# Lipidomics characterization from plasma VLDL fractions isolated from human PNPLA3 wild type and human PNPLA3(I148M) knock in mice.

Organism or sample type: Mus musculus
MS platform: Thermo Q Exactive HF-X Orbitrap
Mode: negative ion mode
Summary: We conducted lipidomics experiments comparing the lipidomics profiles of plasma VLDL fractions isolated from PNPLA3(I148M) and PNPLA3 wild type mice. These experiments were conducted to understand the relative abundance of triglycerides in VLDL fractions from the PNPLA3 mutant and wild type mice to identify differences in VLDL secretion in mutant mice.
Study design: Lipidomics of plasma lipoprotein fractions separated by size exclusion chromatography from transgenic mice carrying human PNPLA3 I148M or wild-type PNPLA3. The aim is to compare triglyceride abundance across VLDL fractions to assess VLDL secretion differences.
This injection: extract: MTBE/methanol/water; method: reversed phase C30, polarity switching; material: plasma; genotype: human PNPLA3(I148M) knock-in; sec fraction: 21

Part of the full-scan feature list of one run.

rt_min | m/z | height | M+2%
3.76 | 346.8844 | 7.6e4 | -
3.76 | 480.9607 | 6.6e4 | -
3.76 | 285.9090 | 6.6e4 | -
3.77 | 339.9045 | 1.5e5 | -
3.77 | 245.9889 | 5.4e4 | -
3.77 | 272.8988 | 4.7e4 | -
3.79 | 522.9101 | 5.5e4 | -
3.80 | 225.7953 | 5.1e4 | -
3.82 | 680.4153 | 2.1e5 | -
3.82 | 243.0604 | 5.6e4 | -
3.82 | 426.8863 | 5.1e4 | -
3.83 | 224.9047 | 1.1e5 | -
3.83 | 616.8701 | 6.2e4 | -
3.83 | 348.8826 | 5.9e4 | -
3.83 | 249.9639 | 5.6e4 | -
3.84 | 634.8808 | 5.1e4 | -
3.86 | 588.8354 | 5.9e4 | -
3.87 | 248.7303 | 8.7e4 | -
3.87 | 249.1184 | 6.7e4 | -
3.87 | 356.8881 | 6.5e4 | -
3.87 | 262.9895 | 6.5e4 | -
3.87 | 590.8982 | 4.6e4 | -
3.89 | 394.8904 | 4.7e4 | -
3.90 | 249.0081 | 1.7e5 | -
3.93 | 249.2140 | 5.9e4 | -
3.93 | 371.1192 | 5.9e4 | -
3.95 | 236.9295 | 8.5e4 | -
3.95 | 248.8309 | 8.3e4 | -
3.96 | 248.9494 | 1.9e5 | -
3.96 | 548.8829 | 4.8e4 | -
3.96 | 548.9471 | 4.7e4 | -
3.98 | 239.9028 | 5.0e4 | -
3.99 | 586.8380 | 7.2e4 | -
3.99 | 392.8198 | 7.0e4 | -
3.99 | 480.9607 | 5.1e4 | -
3.99 | 253.1450 | 4.5e4 | -
4.01 | 224.9058 | 1.1e5 | -
4.01 | 506.8721 | 6.7e4 | -
4.01 | 312.9200 | 5.6e4 | -
4.01 | 504.8776 | 5.5e4 | -
4.01 | 242.1764 | 5.0e4 | -
4.02 | 514.8937 | 5.5e4 | -
4.04 | 610.8424 | 9.3e4 | -
4.04 | 349.8736 | 6.9e4 | -
4.04 | 212.9789 | 5.7e4 | -
4.04 | 572.8214 | 5.0e4 | -
4.07 | 238.0080 | 1.6e5 | -
4.07 | 249.0100 | 9.8e4 | -
4.07 | 230.9559 | 7.8e4 | -
4.07 | 331.9730 | 5.8e4 | -
4.08 | 576.8827 | 6.3e4 | -
4.08 | 571.8930 | 4.9e4 | -
4.10 | 556.8712 | 7.6e4 | -
4.11 | 586.8379 | 6.8e4 | -
4.13 | 222.8975 | 4.9e4 | -
4.13 | 225.7952 | 4.6e4 | -
4.14 | 248.8262 | 7.7e4 | -
4.14 | 494.8523 | 5.2e4 | -
4.16 | 243.0603 | 5.8e4 | -
4.16 | 584.8411 | 5.1e4 | -
4.16 | 505.9032 | 4.6e4 | -
4.20 | 227.0280 | 5.9e4 | -
4.22 | 540.9237 | 6.3e4 | -
4.22 | 346.9965 | 5.5e4 | -
4.22 | 490.8586 | 5.1e4 | -
4.23 | 248.9492 | 1.9e5 | -
4.23 | 638.8129 | 5.3e4 | -
4.25 | 262.9895 | 6.6e4 | -
4.25 | 602.8534 | 6.5e4 | -
4.25 | 472.9106 | 5.3e4 | -
4.26 | 616.8700 | 7.0e4 | -
4.26 | 204.9565 | 5.5e4 | -
4.26 | 224.8034 | 5.0e4 | -
4.28 | 248.9455 | 1.9e5 | -
4.28 | 224.9020 | 1.1e5 | -
4.28 | 201.0988 | 5.7e4 | -
4.29 | 247.7949 | 6.7e4 | -
4.31 | 534.9312 | 9.0e4 | -
4.31 | 636.8776 | 4.8e4 | -
4.34 | 338.2708 | 1.8e5 | -
4.34 | 486.9524 | 7.4e4 | -
4.34 | 522.9099 | 6.7e4 | -
4.34 | 490.8588 | 6.4e4 | -
4.34 | 587.9065 | 4.7e4 | -
4.34 | 621.8682 | 4.6e4 | -
4.35 | 301.5254 | 4.9e4 | -
4.35 | 244.1139 | 4.5e4 | -
4.37 | 573.8911 | 7.2e4 | -
4.37 | 243.0604 | 6.1e4 | -
4.38 | 348.8826 | 6.3e4 | -
4.40 | 248.9494 | 2.0e5 | -
4.40 | 331.9730 | 6.8e4 | -
4.40 | 346.9971 | 6.0e4 | -
4.40 | 229.0081 | 5.8e4 | -
4.41 | 224.9048 | 1.0e5 | -
4.41 | 532.9311 | 6.5e4 | -
4.43 | 584.8407 | 7.0e4 | -
4.43 | 236.9297 | 6.6e4 | -
4.43 | 222.8976 | 5.8e4 | -
4.43 | 426.8863 | 5.4e4 | -
4.44 | 356.8882 | 5.0e4 | -
4.47 | 348.8573 | 6.5e4 | -
4.49 | 242.1765 | 6.9e4 | -
4.50 | 224.9018 | 1.1e5 | -
4.50 | 334.0264 | 4.7e4 | -
4.53 | 658.8194 | 6.3e4 | -
4.55 | 390.8214 | 6.7e4 | -
4.58 | 250.9805 | 8.4e4 | -
4.58 | 362.8759 | 7.8e4 | -
4.58 | 230.9560 | 7.6e4 | -
4.58 | 571.8935 | 5.3e4 | -
4.59 | 326.2702 | 1.2e5 | -
4.59 | 250.1602 | 7.9e4 | -
4.59 | 248.8265 | 6.6e4 | -
4.62 | 224.9045 | 1.1e5 | -
4.62 | 227.0281 | 6.3e4 | -
4.62 | 316.0963 | 6.0e4 | -
4.62 | 573.8911 | 4.7e4 | -
4.64 | 248.9455 | 1.4e5 | -
4.64 | 285.9092 | 7.0e4 | -
4.64 | 304.9143 | 6.3e4 | -
4.65 | 230.0414 | 4.9e4 | -
4.68 | 348.8825 | 6.1e4 | -
4.71 | 349.8733 | 6.4e4 | -
4.73 | 248.7295 | 7.8e4 | -
4.73 | 244.0554 | 7.2e4 | -
4.74 | 230.9560 | 6.9e4 | -
4.76 | 844.9473 | 6.1e4 | -
4.76 | 227.9063 | 5.2e4 | -
4.79 | 229.0508 | 6.9e4 | -
4.79 | 430.0099 | 6.5e4 | -
4.79 | 554.9388 | 5.3e4 | -
4.80 | 224.9039 | 8.7e4 | -
4.81 | 312.9200 | 5.0e4 | -
4.83 | 588.8353 | 7.0e4 | -
4.84 | 224.9001 | 1.1e5 | -
4.86 | 212.9790 | 6.4e4 | -
4.87 | 584.8411 | 5.0e4 | -
4.87 | 548.9475 | 4.8e4 | -
4.89 | 316.0963 | 6.2e4 | -
4.90 | 600.9187 | 6.3e4 | -
4.90 | 354.2923 | 5.0e4 | -
4.92 | 610.8426 | 9.7e4 | -
4.92 | 304.9143 | 5.3e4 | -
4.93 | 534.8664 | 5.6e4 | -
4.93 | 472.9109 | 4.6e4 | -
4.95 | 212.9789 | 6.9e4 | -
4.95 | 636.8778 | 6.0e4 | -
4.95 | 638.8123 | 5.1e4 | -
4.96 | 229.0081 | 5.9e4 | -
4.98 | 542.8531 | 8.0e4 | -
4.98 | 504.8770 | 5.4e4 | -
4.98 | 452.9234 | 5.1e4 | -
4.99 | 505.9039 | 5.8e4 | -
5.01 | 584.8413 | 6.1e4 | -
5.04 | 480.9607 | 8.0e4 | -
5.04 | 532.9314 | 5.5e4 | -
5.04 | 244.1138 | 5.2e4 | -
5.05 | 212.9648 | 7.7e4 | -
5.05 | 844.9476 | 6.7e4 | -
5.05 | 472.9108 | 6.3e4 | -
5.07 | 349.8734 | 8.5e4 | -
5.07 | 357.9045 | 6.7e4 | -
5.07 | 356.8882 | 5.8e4 | -
5.07 | 301.5256 | 5.6e4 | -
5.07 | 243.0604 | 5.1e4 | -
5.08 | 227.9062 | 8.1e4 | -
5.08 | 235.9192 | 6.6e4 | -
5.08 | 224.8031 | 5.3e4 | -
5.10 | 586.8380 | 8.5e4 | -
5.10 | 248.8319 | 6.4e4 | -
5.11 | 616.8699 | 7.2e4 | -
5.13 | 590.8976 | 8.2e4 | -
5.13 | 371.1190 | 7.5e4 | -
5.13 | 514.8936 | 5.3e4 | -
5.14 | 230.9559 | 6.6e4 | -
5.16 | 456.8979 | 8.8e4 | -
5.16 | 312.9199 | 5.6e4 | -
5.16 | 221.8006 | 4.9e4 | -
5.17 | 460.8919 | 7.1e4 | -
5.19 | 248.7291 | 8.1e4 | -
5.19 | 548.8824 | 6.1e4 | -
5.20 | 249.9640 | 6.6e4 | -
5.22 | 458.8947 | 8.4e4 | -
5.22 | 346.8598 | 7.0e4 | -
5.22 | 249.1205 | 6.2e4 | -
5.23 | 494.8719 | 5.6e4 | -
5.23 | 304.9143 | 5.2e4 | -
5.25 | 224.8978 | 1.0e5 | -
5.26 | 346.9974 | 7.3e4 | -
5.29 | 272.0507 | 5.8e4 | -
5.30 | 588.8353 | 7.3e4 | -
5.30 | 573.8908 | 5.4e4 | -
5.32 | 251.0916 | 6.8e4 | -
5.33 | 658.8196 | 7.8e4 | -
5.33 | 331.9730 | 7.0e4 | -
5.33 | 353.9547 | 5.1e4 | -
5.35 | 227.0280 | 6.7e4 | -
5.35 | 505.9032 | 4.7e4 | -
5.36 | 348.8825 | 6.1e4 | -
5.38 | 540.9238 | 5.9e4 | -
5.38 | 357.9047 | 5.4e4 | -
5.38 | 212.9789 | 5.0e4 | -
5.39 | 486.9521 | 8.8e4 | -
5.39 | 554.9386 | 6.2e4 | -
5.41 | 304.9145 | 5.1e4 | -
5.41 | 584.8404 | 4.9e4 | -
5.41 | 294.1793 | 4.8e4 | -
5.42 | 576.8822 | 7.4e4 | -
5.42 | 371.8762 | 7.2e4 | -
5.42 | 362.8760 | 5.4e4 | -
5.42 | 548.9488 | 5.3e4 | -
5.44 | 212.8818 | 2.1e5 | -
5.44 | 236.9297 | 9.7e4 | -
5.44 | 249.1206 | 8.5e4 | -
5.44 | 347.8758 | 7.9e4 | -
5.44 | 569.8677 | 5.4e4 | -
5.44 | 201.0988 | 5.1e4 | -
5.45 | 392.8195 | 4.6e4 | -
5.47 | 514.8940 | 8.9e4 | -
5.47 | 346.9974 | 7.5e4 | -
5.47 | 250.9806 | 6.8e4 | -
5.47 | 245.9889 | 5.1e4 | -
5.48 | 219.0984 | 7.9e4 | -
5.51 | 634.8804 | 8.7e4 | -
5.51 | 440.8900 | 5.2e4 | -
5.51 | 243.0604 | 5.1e4 | -
5.53 | 248.9493 | 1.9e5 | -
5.53 | 490.8585 | 7.0e4 | -
5.53 | 554.9390 | 5.6e4 | -
5.54 | 248.8270 | 8.3e4 | -
5.54 | 235.9192 | 6.4e4 | -
5.54 | 460.8917 | 5.4e4 | -
5.56 | 616.8699 | 8.2e4 | -
5.56 | 638.8127 | 7.8e4 | -
5.56 | 600.9194 | 5.3e4 | -
5.57 | 346.8845 | 6.2e4 | -
5.57 | 272.0509 | 6.2e4 | -
5.59 | 348.8575 | 6.0e4 | -
5.60 | 304.9144 | 7.7e4 | -
5.60 | 229.0507 | 6.8e4 | -
5.60 | 229.0081 | 5.6e4 | -
5.60 | 251.0916 | 5.2e4 | -
5.62 | 224.8970 | 1.1e5 | -
5.62 | 745.6106 | 5.7e4 | -
5.62 | 666.8451 | 4.6e4 | -
5.65 | 480.9603 | 5.9e4 | -
5.65 | 244.1140 | 4.8e4 | -
5.66 | 247.7949 | 7.1e4 | -
5.68 | 248.9366 | 1.2e5 | -
5.68 | 492.8560 | 7.9e4 | -
5.68 | 227.0280 | 5.7e4 | -
5.68 | 508.8688 | 4.7e4 | -
5.69 | 522.9100 | 7.8e4 | -
5.69 | 236.9296 | 6.1e4 | -
5.69 | 312.9200 | 5.7e4 | -
5.71 | 346.9974 | 7.4e4 | -
5.71 | 844.9488 | 6.4e4 | -
5.71 | 239.0671 | 5.1e4 | -
5.72 | 224.9015 | 1.0e5 | -
5.72 | 393.9430 | 5.3e4 | -
5.73 | 242.1765 | 8.9e4 | -
5.73 | 548.8827 | 6.4e4 | -
5.75 | 556.8710 | 7.6e4 | -
5.78 | 371.1190 | 5.9e4 | -
5.82 | 247.7945 | 8.9e4 | -
5.82 | 223.7976 | 6.7e4 | -
5.82 | 571.8933 | 6.5e4 | -
5.82 | 346.8847 | 6.4e4 | -
5.84 | 506.8727 | 6.0e4 | -
5.84 | 230.0413 | 5.8e4 | -
5.85 | 460.8921 | 6.1e4 | -
5.85 | 392.8198 | 5.9e4 | -
5.87 | 236.9297 | 1.1e5 | -
5.87 | 285.9091 | 7.2e4 | -
5.87 | 229.0081 | 5.7e4 | -
5.87 | 569.8683 | 5.5e4 | -
5.87 | 236.1056 | 4.6e4 | -
5.88 | 212.9648 | 8.5e4 | -
5.90 | 588.8356 | 7.2e4 | -
5.90 | 632.8821 | 5.4e4 | -
5.93 | 508.8930 | 9.0e4 | -
5.93 | 584.8408 | 6.2e4 | -
5.93 | 574.8189 | 5.4e4 | -
5.94 | 668.8419 | 6.3e4 | -
5.96 | 346.9976 | 5.9e4 | -
5.96 | 294.9539 | 5.6e4 | -
5.97 | 616.8690 | 7.5e4 | -
5.97 | 244.0554 | 6.7e4 | -
5.97 | 251.0917 | 5.4e4 | -
5.99 | 244.1139 | 5.1e4 | -
6.02 | 248.9445 | 2.1e5 | -
6.02 | 250.9804 | 8.0e4 | -
6.02 | 348.8825 | 6.3e4 | -
6.02 | 267.0680 | 6.1e4 | -
6.02 | 349.8735 | 5.5e4 | -
6.03 | 347.8759 | 6.1e4 | -
6.05 | 638.8127 | 6.9e4 | -
6.05 | 522.9104 | 5.4e4 | -
6.06 | 542.8532 | 6.3e4 | -
6.08 | 357.9045 | 6.5e4 | -
6.08 | 540.9236 | 5.8e4 | -
6.08 | 376.0676 | 4.5e4 | -
6.09 | 248.8303 | 8.6e4 | -
6.09 | 590.8974 | 6.6e4 | -
6.09 | 503.9076 | 5.9e4 | -
6.11 | 634.8809 | 7.1e4 | -
6.11 | 245.9889 | 7.0e4 | -
6.11 | 294.9539 | 6.7e4 | -
6.11 | 392.8193 | 4.9e4 | -
6.12 | 249.1179 | 8.3e4 | -
6.12 | 480.9604 | 5.5e4 | -
6.14 | 248.9493 | 2.1e5 | -
6.14 | 249.0143 | 6.4e4 | -
6.15 | 229.0506 | 6.9e4 | -
6.17 | 304.9144 | 7.5e4 | -
6.17 | 452.9228 | 5.2e4 | -
6.18 | 514.8939 | 6.6e4 | -
6.18 | 584.8404 | 6.2e4 | -
6.18 | 201.0989 | 4.8e4 | -
6.18 | 243.0605 | 4.7e4 | -
6.20 | 371.8761 | 5.8e4 | -
6.21 | 249.9640 | 6.7e4 | -
6.21 | 393.9433 | 5.1e4 | -
6.22 | 235.9193 | 5.1e4 | -
6.24 | 225.9081 | 6.4e4 | -
6.28 | 229.0081 | 5.9e4 | -
6.30 | 383.0801 | 5.7e4 | -
6.30 | 636.8775 | 5.3e4 | -
6.30 | 600.9197 | 4.7e4 | -
6.31 | 248.8285 | 9.1e4 | -
6.33 | 424.8885 | 9.6e4 | -
6.34 | 244.1137 | 7.0e4 | -
6.34 | 357.9046 | 6.0e4 | -
6.34 | 356.8883 | 5.1e4 | -
6.34 | 316.9610 | 4.9e4 | -
6.36 | 285.9093 | 6.3e4 | -
6.36 | 304.9144 | 4.7e4 | -
6.37 | 242.1766 | 7.8e4 | -
6.39 | 208.0725 | 6.6e4 | -
6.39 | 294.9541 | 5.6e4 | -
6.39 | 376.0680 | 5.4e4 | -
6.39 | 470.9131 | 4.5e4 | -
6.42 | 494.8724 | 4.5e4 | -
6.43 | 542.8539 | 7.0e4 | -
6.45 | 301.5260 | 6.4e4 | -
6.45 | 359.1080 | 5.9e4 | -
6.48 | 248.9368 | 1.2e5 | -
6.48 | 249.1194 | 9.3e4 | -
6.48 | 474.9074 | 6.3e4 | -
6.49 | 294.1791 | 5.4e4 | -
6.51 | 508.8933 | 8.7e4 | -
6.51 | 590.8325 | 5.0e4 | -
6.52 | 602.8538 | 1.2e5 | -
6.52 | 573.8911 | 6.9e4 | -
6.52 | 505.9029 | 5.6e4 | -
6.54 | 636.8777 | 9.6e4 | -
6.54 | 248.7301 | 7.5e4 | -
6.54 | 548.8822 | 6.5e4 | -
6.54 | 230.0416 | 6.0e4 | -
6.55 | 552.9426 | 1.5e5 | -
6.55 | 224.8970 | 1.1e5 | -
6.55 | 456.8980 | 1.1e5 | -
6.55 | 514.8936 | 8.0e4 | -
6.55 | 574.8186 | 6.2e4 | -
6.55 | 229.0081 | 5.2e4 | -
6.57 | 582.9091 | 1.5e5 | -
6.57 | 590.8978 | 1.2e5 | -
6.58 | 490.8587 | 8.1e4 | -
6.58 | 219.0984 | 7.4e4 | -
6.58 | 532.9315 | 7.0e4 | -
6.58 | 636.8134 | 6.6e4 | -
6.59 | 584.8408 | 7.5e4 | -
6.59 | 248.9111 | 6.6e4 | -
6.61 | 607.8518 | 7.4e4 | -
6.61 | 231.0486 | 4.8e4 | -
6.62 | 346.9973 | 8.7e4 | -
6.62 | 201.0989 | 8.1e4 | -
6.62 | 353.9548 | 7.9e4 | -
6.62 | 256.9554 | 7.7e4 | -
6.62 | 452.9231 | 6.8e4 | -
6.62 | 572.8215 | 6.3e4 | -
6.64 | 626.8558 | 7.1e4 | -
6.64 | 686.7887 | 6.9e4 | -
6.64 | 372.1140 | 6.6e4 | -
6.65 | 658.8198 | 1.2e5 | -
6.65 | 262.9896 | 8.3e4 | -
6.65 | 249.9638 | 6.8e4 | -
6.65 | 384.9485 | 6.7e4 | -
6.65 | 650.8309 | 5.2e4 | -
6.67 | 354.3019 | 1.1e5 | -
6.67 | 838.9490 | 8.1e4 | -
6.67 | 267.0679 | 5.4e4 | -
6.68 | 844.9480 | 1.0e5 | -
6.68 | 554.9395 | 7.6e4 | -
6.68 | 372.1275 | 7.4e4 | -
6.68 | 585.9094 | 6.3e4 | -
6.68 | 244.1139 | 6.0e4 | -
6.70 | 236.9297 | 1.0e5 | -
6.70 | 670.8384 | 8.5e4 | -
